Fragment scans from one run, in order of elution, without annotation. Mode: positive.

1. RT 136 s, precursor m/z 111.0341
Very strong, above 50% of base peak: 99.531
Strong, 15-50%: 88.023, 97.029, 99.012
Medium, 4-15%: 89.603, 89.737, 107.654

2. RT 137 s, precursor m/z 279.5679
Very strong, above 50% of base peak: 185.079, 268.069, 277.075
Strong, 15-50%: 136.047, 153.052, 155.067, 232.073, 259.070, 261.009, 270.914

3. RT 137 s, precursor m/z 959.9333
Very strong, above 50% of base peak: 185.078, 498.153, 498.653
Strong, 15-50%: 259.066, 268.072, 454.130, 499.109, 499.146, 499.666, 691.706

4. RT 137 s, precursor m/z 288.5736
Very strong, above 50% of base peak: 268.074, 277.077
Strong, 15-50%: 157.099, 184.078, 185.079, 194.912, 208.043, 232.064, 241.036, 259.062

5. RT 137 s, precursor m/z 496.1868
Very strong, above 50% of base peak: 185.080
Strong, 15-50%: 268.071, 281.102
Medium, 4-15%: 133.050, 186.087, 206.059, 251.089, 317.116, 347.135, 403.088

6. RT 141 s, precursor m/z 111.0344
Very strong, above 50% of base peak: 90.522, 99.500, 99.531
Strong, 15-50%: 93.989, 97.183, 108.539
Medium, 4-15%: 97.023, 99.709

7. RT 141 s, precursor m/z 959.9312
Very strong, above 50% of base peak: 197.119, 501.559, 531.919, 775.941, 793.162
Strong, 15-50%: 669.258, 741.253, 746.430, 949.164, 957.998

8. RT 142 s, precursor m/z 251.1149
Very strong, above 50% of base peak: 234.951
Strong, 15-50%: 99.043, 113.137, 165.043, 232.972
Medium, 4-15%: 215.008, 216.941, 232.020, 233.124, 235.103

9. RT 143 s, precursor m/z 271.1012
Very strong, above 50% of base peak: 126.043, 134.042, 159.050, 163.033, 166.138, 233.073, 249.101, 252.961, 253.954, 255.101

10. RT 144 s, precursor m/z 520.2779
Very strong, above 50% of base peak: 133.086, 259.115, 303.141, 347.163, 507.495
Strong, 15-50%: 128.042, 186.030, 455.113, 471.239, 472.239

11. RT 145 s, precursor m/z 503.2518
Very strong, above 50% of base peak: 215.092, 259.115, 303.143, 347.174
Strong, 15-50%: 125.057, 153.049, 195.122, 239.147, 261.130, 304.160

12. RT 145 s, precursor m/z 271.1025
Very strong, above 50% of base peak: 138.044, 144.040, 153.052, 169.062, 182.068, 225.907, 234.946, 252.957, 255.100, 269.212

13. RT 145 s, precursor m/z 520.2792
Very strong, above 50% of base peak: 303.141, 347.169, 471.235
Strong, 15-50%: 86.092, 154.055, 176.099, 209.086, 299.036, 454.245, 507.499

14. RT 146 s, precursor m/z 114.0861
Very strong, above 50% of base peak: 114.089
Strong, 15-50%: 113.066

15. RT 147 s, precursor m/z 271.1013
Very strong, above 50% of base peak: 109.104, 113.071, 126.035, 174.052, 223.053, 234.948, 246.963, 253.911, 262.092, 265.082

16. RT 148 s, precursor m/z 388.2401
Very strong, above 50% of base peak: 371.227
Medium, 4-15%: 133.087, 175.098, 177.112, 221.134, 283.174, 334.859, 370.876, 372.232
Weak, below 4%: 89.056

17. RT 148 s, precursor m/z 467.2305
Very strong, above 50% of base peak: 287.150, 374.825, 446.852
Strong, 15-50%: 213.108, 273.811, 290.086, 329.884, 399.199, 407.178, 459.897

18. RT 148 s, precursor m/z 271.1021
Very strong, above 50% of base peak: 136.073, 138.043, 154.054, 159.047, 170.046, 187.962, 249.098, 252.956, 255.099, 255.144

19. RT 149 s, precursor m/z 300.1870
Very strong, above 50% of base peak: 202.105
Strong, 15-50%: 115.035, 193.136, 206.146, 210.052, 216.125, 242.137, 245.146, 254.943, 258.167

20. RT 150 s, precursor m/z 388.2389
Very strong, above 50% of base peak: 368.880, 370.879, 371.220
Strong, 15-50%: 167.030, 189.091, 251.909, 254.866, 256.090, 299.120, 352.420

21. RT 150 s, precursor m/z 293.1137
Very strong, above 50% of base peak: 187.065, 189.049, 194.911, 198.882, 224.080, 233.072, 251.076, 264.045, 266.910, 272.930

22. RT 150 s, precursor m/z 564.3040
Very strong, above 50% of base peak: 239.144, 259.117, 303.142, 347.177, 391.202, 515.263
Strong, 15-50%: 109.027, 195.120, 215.089, 516.268

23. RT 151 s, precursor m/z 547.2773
Very strong, above 50% of base peak: 303.142, 347.170
Strong, 15-50%: 153.052, 195.123, 215.089, 241.107, 273.132, 391.198, 515.276, 516.271

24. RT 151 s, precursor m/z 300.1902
Very strong, above 50% of base peak: 99.042, 125.097, 170.078, 193.138, 203.071, 216.119, 267.980, 278.913, 284.125, 296.934

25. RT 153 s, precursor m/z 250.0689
Very strong, above 50% of base peak: 193.061
Strong, 15-50%: 101.061, 107.049, 133.049, 182.993, 184.056, 201.004, 219.016, 223.070, 241.075

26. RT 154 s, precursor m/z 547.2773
Very strong, above 50% of base peak: 303.139, 499.149
Strong, 15-50%: 153.053, 217.103, 259.116, 304.147, 347.173, 367.107, 385.113, 515.272

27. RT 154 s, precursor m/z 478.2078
Very strong, above 50% of base peak: 107.048, 133.050, 193.062, 250.082, 367.105
Strong, 15-50%: 149.092, 201.003, 216.125, 297.118, 414.154

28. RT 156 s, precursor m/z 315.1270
Very strong, above 50% of base peak: 89.085, 139.048, 149.061, 161.062, 207.051, 233.069, 293.123, 299.123
Strong, 15-50%: 275.987, 312.927

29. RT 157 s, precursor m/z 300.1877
Very strong, above 50% of base peak: 193.140
Strong, 15-50%: 83.087, 123.116, 138.067, 149.062, 159.068, 212.978, 216.124, 263.092, 278.083

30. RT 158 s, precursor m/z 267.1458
Very strong, above 50% of base peak: 136.074, 154.056, 207.096, 212.917, 232.926, 233.995, 241.111, 243.081, 249.107, 251.149

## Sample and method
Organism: Homo sapiens
Acquired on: maXis
Clinical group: healthy
Extract: ethanol-water 1:1
Method: C18 reverse phase, ESI positive, maXis
Material: facial skin swab
Project: Shiseido skin samples
Tags: skin, beauty products
